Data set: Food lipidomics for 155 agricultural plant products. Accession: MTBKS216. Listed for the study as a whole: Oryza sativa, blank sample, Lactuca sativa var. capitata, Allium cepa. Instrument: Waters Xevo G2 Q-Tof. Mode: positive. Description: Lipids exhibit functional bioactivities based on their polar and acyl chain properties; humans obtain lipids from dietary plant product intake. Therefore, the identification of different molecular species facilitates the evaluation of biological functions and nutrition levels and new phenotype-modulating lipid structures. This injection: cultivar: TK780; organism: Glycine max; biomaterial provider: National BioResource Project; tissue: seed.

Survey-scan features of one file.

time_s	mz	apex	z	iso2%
822	119.0911	7.7e2	-	-
822	237.1493	6.8e2	-	-
822	243.1284	6.0e2	-	-
822	139.0762	8.1e2	-	-
822	279.1639	6.6e2	-	-
822	170.1277	1.2e3	-	-
822	209.1172	1.1e3	-	-
822	245.1350	7.6e2	-	-
823	197.1196	9.0e2	-	-
823	213.1503	8.2e2	-	-
823	304.1819	7.4e2	-	-
823	251.1581	6.1e2	-	-
823	114.0946	5.7e2	-	-
823	225.1456	7.6e2	-	-
823	229.1117	7.1e2	-	-
823	188.9591	1.5e3	-	-
823	241.1441	9.6e2	-	-
823	253.1464	8.6e2	-	-
823	269.1412	7.2e2	-	-
823	285.1657	6.6e2	-	-
823	225.1130	1.2e3	-	-
823	201.1120	1.1e3	-	-
823	185.1156	8.9e2	-	-
823	283.1534	6.7e2	-	-
824	157.0858	1.3e3	-	-
824	279.1594	8.8e2	-	-
824	193.1219	5.9e2	-	-
824	272.1541	6.2e2	-	-
824	260.1471	1.3e3	-	-
824	195.1365	1.0e3	-	-
824	129.1034	6.6e2	-	-
824	239.1975	7.7e2	-	-
824	165.0915	6.7e2	-	-
825	267.1569	1.0e3	-	-
825	187.0941	8.5e2	-	-
825	243.1264	8.3e2	-	-
825	105.9542	8.2e2	-	-
825	187.0983	7.9e2	-	-
825	155.0690	6.2e2	-	-
825	195.1220	5.9e2	-	-
